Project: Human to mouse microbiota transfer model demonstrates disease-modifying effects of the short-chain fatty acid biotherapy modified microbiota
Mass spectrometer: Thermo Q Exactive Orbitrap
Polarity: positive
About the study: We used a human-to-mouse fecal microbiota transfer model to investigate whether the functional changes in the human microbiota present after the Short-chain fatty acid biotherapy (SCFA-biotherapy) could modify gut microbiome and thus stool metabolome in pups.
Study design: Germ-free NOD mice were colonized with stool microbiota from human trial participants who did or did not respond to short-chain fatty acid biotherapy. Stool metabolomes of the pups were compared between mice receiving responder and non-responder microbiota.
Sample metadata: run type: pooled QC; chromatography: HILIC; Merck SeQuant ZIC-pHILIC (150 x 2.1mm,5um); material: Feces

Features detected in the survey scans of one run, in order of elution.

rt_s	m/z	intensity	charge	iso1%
289	837.5483	3.9e5	-	-
289	172.0974	3.2e5	-	-
289	803.6372	3.1e5	-	-
289	229.1428	3.0e5	-	-
290	649.6333	5.8e5	-	-
290	100.0759	3.7e5	-	-
290	839.5626	2.9e5	-	-
290	805.5558	2.7e5	-	-
290	193.1430	2.5e5	-	-
291	87.1759	5.2e5	-	-
291	882.6069	4.5e5	-	-
291	904.8318	4.3e5	-	-
291	728.5204	3.6e5	-	-
291	844.7361	3.3e5	-	-
291	618.5155	2.8e5	-	-
291	216.1965	2.4e5	-	-
292	497.3420	5.0e5	-	-
292	726.5560	4.2e5	-	-
292	233.9153	3.1e5	-	-
293	603.5372	4.2e5	-	-
293	250.1191	3.6e5	-	-
293	163.1333	2.2e5	-	-
294	693.5271	3.5e5	-	-
294	90.0664	3.2e5	-	-
295	86.9519	4.1e5	-	-
295	158.0816	3.9e5	-	-
295	679.5135	2.9e5	-	-
295	251.1858	2.9e5	-	-
295	90.6331	2.2e5	-	-
295	578.5235	3.2e5	-	-
295	142.0866	3.2e5	-	-
296	146.0604	4.0e5	-	-
296	664.5869	3.3e5	-	-
296	270.0977	2.4e5	-	-
296	811.5339	2.3e5	-	-
297	333.1451	4.8e5	-	-
297	826.5738	4.0e5	-	-
297	840.5733	3.3e5	-	-
297	837.5484	2.9e5	-	-
297	809.6551	2.7e5	-	-
297	341.2632	2.7e5	-	-
298	776.5521	4.8e5	-	-
298	87.1759	4.7e5	-	-
298	842.7201	4.1e5	-	-
298	130.9669	3.1e5	-	-
298	822.7547	2.7e5	-	-
298	229.1421	2.1e5	-	-
298	89.0709	2.0e5	-	-
298	90.1780	1.7e5	-	-
299	87.5114	4.9e5	-	-
299	128.0709	4.6e5	-	-
299	774.5385	2.9e5	-	-
299	329.1511	1.7e5	-	-
300	216.1963	2.9e5	-	-
300	228.1236	2.1e5	-	-
300	95.0606	1.9e5	-	-
301	606.5556	3.3e5	-	-
302	87.1759	4.1e5	-	-
302	193.1431	2.9e5	-	-
302	784.5119	2.5e5	-	-
302	131.1183	2.1e5	-	-
303	763.5315	2.6e5	-	-
303	310.3114	2.0e5	-	-
304	789.5550	7.1e5	-	-
304	333.2030	5.9e5	-	-
304	815.6272	2.7e5	-	-
304	578.5235	2.6e5	-	-
304	638.3480	2.4e5	-	-
304	316.1386	2.4e5	-	-
304	101.0963	1.6e5	-	-
305	834.5298	2.1e5	-	-
306	725.5567	6.8e5	-	-
306	139.0506	3.0e5	-	-
306	690.5610	2.7e5	-	-
306	257.1507	2.2e5	-	-
307	89.8426	2.7e5	-	-
307	161.0965	2.6e5	-	-
307	246.0978	2.3e5	-	-
308	363.2132	4.2e5	-	-
308	87.5116	4.2e5	-	-
308	86.9520	3.5e5	-	-
308	186.0767	3.0e5	-	-
308	87.0633	1.9e5	-	-
309	426.3225	1.1e6	1	25
309	461.2617	1.0e6	-	-
309	224.0925	7.6e5	-	-
309	355.0643	5.1e5	-	-
309	412.2561	4.8e5	-	-
309	470.3711	4.2e5	-	-
309	421.1614	4.1e5	-	-
309	253.1547	3.7e5	-	-
309	241.6347	3.5e5	-	-
309	156.1024	2.9e5	-	-
309	462.1472	2.4e5	-	-
309	598.5418	2.4e5	-	-
309	300.2025	1.3e6	-	-
309	185.1291	1.3e6	-	-
309	239.1392	1.3e6	-	-
309	393.1675	1.1e6	-	-
309	250.6402	1.0e6	-	-
309	244.1188	1.0e6	-	-
309	240.0873	9.4e5	-	-
309	336.1803	7.7e5	2	25
309	627.3363	7.6e5	-	-
309	643.3304	7.5e5	-	-
309	433.2665	7.2e5	-	-
309	272.1135	6.4e5	-	-
309	419.2125	5.6e5	-	-
309	673.3423	5.0e5	-	-
309	296.1588	4.9e5	-	-
309	301.1192	4.4e5	-	-
309	425.2402	3.9e5	-	-
309	776.5510	3.6e5	-	-
309	198.1495	3.4e5	-	-
309	344.2283	3.3e5	-	-
309	375.1557	3.2e5	-	-
309	259.1662	2.9e5	-	-
309	418.2083	2.9e5	-	-
309	214.1085	2.7e5	-	-
309	222.0767	2.7e5	-	-
309	952.3378	2.6e5	-	-
309	216.1964	2.5e5	-	-
309	170.0817	2.2e5	-	-
309	114.0664	2.1e5	-	-
309	237.1238	2.1e5	-	-
310	411.2385	1.2e6	-	-
310	368.2296	1.1e6	1	22
310	256.1765	1.1e6	-	-
310	232.1186	9.3e5	-	-
310	440.2514	5.9e5	-	-
310	366.1666	3.8e5	-	-
310	281.1616	3.5e5	-	-
310	527.2510	3.4e5	-	-
310	186.1244	3.2e5	-	-
310	228.1235	3.0e5	-	-
310	313.1763	2.2e5	-	-
310	226.1081	1.8e5	-	-
311	265.6454	1.3e6	-	-
311	552.2651	1.1e6	1	26
311	349.7670	1.1e6	2	23
311	204.1238	6.4e5	-	-
311	348.7733	4.6e5	-	-
311	472.2412	4.0e5	-	-
311	283.1759	3.9e5	-	-
311	180.1026	3.7e5	-	-
311	180.0662	3.3e5	-	-
311	90.8326	3.0e5	-	-
311	799.5443	2.9e5	1	77
311	142.1173	2.9e5	-	-
311	182.0818	2.6e5	-	-
311	787.5296	2.4e5	-	-
311	209.1027	2.2e5	-	-
311	155.1071	2.2e5	-	-
311	288.0939	1.7e5	-	-
312	123.0406	1.1e6	-	-
312	97.9915	7.8e5	-	-
312	355.2235	6.7e5	-	-
312	462.3505	5.1e5	2	54
312	193.0956	4.5e5	-	-
312	236.0733	3.3e5	-	-
312	414.2358	3.0e5	-	-
312	239.1063	2.5e5	-	-
312	158.1182	1.8e5	-	-
313	146.1656	1.1e6	-	-
313	229.1553	9.7e5	-	-
313	395.2152	8.4e5	-	-
313	139.0182	8.0e5	-	-
313	112.0871	5.7e5	-	-
313	200.0924	5.4e5	-	-
313	188.1764	5.1e5	-	-
313	166.0505	4.2e5	-	-
313	830.5685	2.8e5	-	-
313	124.0403	1.7e5	-	-
314	104.0708	1.4e6	-	-
314	217.1551	7.4e5	-	-
314	190.1081	7.4e5	-	-
314	798.5399	7.1e5	-	-
314	615.4040	5.2e5	-	-
314	195.1141	3.0e5	-	-
314	310.1391	2.5e5	-	-
314	823.7588	2.0e5	-	-
314	158.1657	1.7e5	-	-
314	252.0490	1.6e5	-	-
315	87.6241	1.2e6	-	-
315	298.0975	6.4e5	-	-
315	162.0765	3.0e5	-	-
315	641.5120	2.7e5	-	-
315	822.5576	2.7e5	-	-
315	212.1292	2.5e5	-	-
315	824.5591	2.4e5	-	-
315	839.6979	2.4e5	-	-
315	132.0659	1.9e5	-	-
315	167.0902	1.9e5	-	-
315	86.0665	1.7e5	-	-
315	218.1030	1.5e5	-	-
316	288.1561	1.2e6	-	-
316	255.1345	4.1e5	-	-
316	862.7863	2.6e5	-	-
316	385.3472	2.2e5	-	-
316	95.0605	2.1e5	-	-
316	702.5571	2.1e5	-	-
316	141.0512	2.1e5	-	-
316	130.0502	2.0e5	-	-
316	129.1388	1.7e5	-	-
317	250.0516	1.2e6	-	-
317	194.1183	7.3e5	-	-
317	645.5436	6.5e5	1	61
317	236.1763	4.6e5	-	-
317	204.0874	2.4e5	-	-
317	199.1084	2.0e5	-	-
317	157.0977	1.9e5	-	-
318	212.1495	8.1e5	-	-
318	369.3522	8.1e5	-	-
318	617.5120	6.3e5	-	-
318	162.9296	2.4e5	-	-
318	844.7375	2.4e5	-	-
318	765.5267	2.2e5	-	-
318	616.4077	2.1e5	-	-
318	792.6352	1.8e5	-	-
319	89.0711	3.1e5	-	-
319	87.7326	2.0e5	-	-
319	252.0851	1.9e5	-	-
319	232.0824	1.9e5	-	-
319	598.5412	1.9e5	-	-
319	215.0946	1.9e5	-	-
320	230.1030	1.2e6	-	-
320	692.5229	8.0e5	-	-
320	146.0815	6.4e5	-	-
320	124.0760	2.6e5	-	-
320	180.0872	2.0e5	-	-
320	114.0552	1.5e5	-	-
321	203.1397	7.0e5	-	-
321	663.5763	2.5e5	-	-
321	850.5884	1.8e5	-	-
321	87.8467	1.7e5	-	-
321	184.0679	1.6e5	-	-
321	212.0573	1.6e5	-	-
321	219.1135	1.5e5	-	-
322	820.7392	3.1e5	-	-
323	786.5447	2.5e5	-	-
323	90.0660	1.7e5	-	-
323	140.0710	1.5e5	-	-
324	643.5283	6.4e5	1	50
324	870.7553	2.9e5	-	-
324	152.1286	1.7e5	-	-
324	829.7178	1.6e5	-	-
324	198.1860	1.5e5	-	-
324	836.7666	1.7e5	-	-
324	170.1181	1.5e5	-	-
325	192.0696	7.1e5	-	-
325	135.1019	2.1e5	-	-
326	235.0810	4.0e5	-	-
326	370.3557	2.6e5	-	-
326	125.0381	1.7e5	-	-
327	659.5015	2.5e5	1	62
327	633.4859	2.3e5	-	-
327	235.9134	1.6e5	-	-
327	757.6221	1.6e5	-	-
327	137.0713	1.5e5	-	-
327	315.1348	1.4e5	-	-
328	253.1553	2.2e5	-	-
328	784.5108	1.6e5	-	-
328	722.5596	1.5e5	-	-
329	228.1795	2.8e5	-	-
329	90.4094	2.7e5	-	-
329	144.1023	2.0e5	-	-
330	90.0664	1.6e5	-	-
330	136.0219	1.6e5	-	-
330	204.0875	1.5e5	-	-
330	87.8468	1.5e5	-	-
331	804.5542	2.3e5	-	-
331	922.7876	2.1e5	-	-
332	816.6450	1.7e5	-	-
333	87.6211	2.4e5	-	-
333	254.1869	2.3e5	-	-
333	180.1026	1.8e5	-	-
334	729.5914	2.0e5	-	-
335	471.3550	2.9e5	-	-
335	131.1182	2.2e5	-	-
335	751.5475	1.6e5	-	-
335	215.0946	1.5e5	-	-
336	728.5198	2.1e5	-	-
336	730.5878	2.0e5	-	-
336	800.5500	1.8e5	-	-
336	639.4962	1.4e5	-	-
336	168.0678	1.4e5	-	-
337	177.1280	2.3e5	-	-
337	837.5464	1.8e5	-	-
338	878.8139	6.1e5	-	-
338	90.6331	1.7e5	-	-
339	847.7584	2.3e5	-	-
339	786.5415	2.3e5	-	-
339	666.5099	1.7e5	-	-
339	87.7326	1.4e5	-	-
340	297.1567	7.2e5	-	-
340	661.5160	2.5e5	-	-
340	212.0569	1.8e5	-	-
341	141.0512	1.8e5	-	-
341	186.9449	1.5e5	-	-
342	90.4093	2.3e5	-	-
342	184.1452	1.9e5	-	-
342	152.1003	1.9e5	-	-
342	132.0660	1.5e5	-	-
342	256.1766	1.4e5	-	-
343	87.5115	1.9e5	-	-
344	173.0716	1.6e5	-	-
344	784.5120	1.6e5	-	-
344	860.7704	1.4e5	-	-
345	925.8059	2.1e5	-	-
345	296.9189	1.9e5	-	-
345	850.5887	1.5e5	-	-
345	871.7604	1.4e5	-	-
346	876.8017	1.5e6	-	-
346	168.1235	1.0e6	-	-
346	160.0973	3.6e5	-	-
346	881.7563	2.2e5	-	-
346	202.9222	1.9e5	-	-
346	651.6493	1.8e5	-	-
347	879.8196	2.7e5	-	-
347	794.7242	2.0e5	-	-
347	252.0488	1.5e5	-	-
348	578.5236	1.4e5	-	-
349	849.7734	4.7e5	-	-
349	90.4092	2.3e5	-	-
349	310.1397	1.5e5	-	-
349	220.1339	1.5e5	-	-
349	131.1627	1.4e5	-	-
349	923.7881	1.4e5	-	-
350	850.7854	7.6e5	-	-
350	898.7880	6.8e5	-	-
350	904.8319	6.0e5	1	58
350	86.9518	2.1e5	-	-
350	852.7937	1.9e5	-	-
350	771.5729	1.9e5	-	-
351	896.7724	3.2e5	-	-
351	356.0676	1.9e5	-	-
351	174.0556	1.9e5	-	-
352	902.8177	8.5e5	-	-
352	836.7702	2.0e5	-	-
352	778.5750	2.0e5	-	-
352	755.5397	1.7e5	-	-
353	822.7548	3.4e5	-	-
354	877.8051	8.9e5	-	-
354	901.8064	4.3e5	-	-
354	864.8003	2.3e5	-	-
354	888.8012	1.6e5	-	-
354	765.5289	1.6e5	-	-
354	186.9446	1.6e5	-	-
356	899.7922	4.0e5	-	-
356	883.6102	1.5e5	-	-
357	874.7864	1.1e6	-	-
357	851.7889	5.2e5	-	-
357	873.7747	4.3e5	-	-
357	890.8163	2.0e5	-	-
357	863.7898	2.0e5	-	-
358	146.0604	2.8e5	-	-
359	872.7718	6.0e5	-	-
359	212.1290	2.9e5	-	-
359	212.0679	1.6e5	-	-
360	189.1241	1.8e5	-	-
361	848.7706	7.7e5	-	-
361	90.6333	1.9e5	-	-
361	606.5553	1.6e5	-	-
362	168.9465	4.7e5	-	-
362	172.0974	1.5e5	-	-
363	355.0641	6.2e5	-	-
363	846.7549	3.4e5	-	-
363	86.9518	1.5e5	-	-
363	274.1767	1.5e5	-	-
364	927.8199	1.9e5	-	-
365	903.8211	5.1e5	-	-
365	234.9185	3.6e5	-	-
365	393.2235	1.8e5	-	-
367	926.8167	2.9e5	-	-
367	274.9109	2.0e5	-	-
368	900.8024	8.0e5	-	-
368	87.7355	2.9e5	-	-
368	212.1171	2.0e5	-	-
369	888.8013	1.8e5	-	-
369	90.6332	1.8e5	-	-
369	124.0398	1.6e5	-	-
369	86.9518	1.6e5	-	-
369	660.5068	1.4e5	-	-
371	636.4048	1.7e5	-	-
373	924.8031	3.8e5	-	-
373	144.9279	3.8e5	-	-
373	690.5598	1.9e5	-	-
373	882.7592	1.4e5	-	-
374	195.1024	1.5e5	-	-
374	778.5763	1.4e5	-	-
377	90.6333	1.9e5	-	-
377	906.8434	2.1e5	-	-
380	875.7902	6.4e5	-	-
381	86.9517	1.5e5	-	-
383	688.5875	1.4e5	-	-
383	658.5413	1.4e5	-	-
385	815.5684	1.6e5	-	-
388	212.1497	1.4e5	-	-
391	86.9519	1.6e5	-	-
393	636.5016	2.1e5	-	-
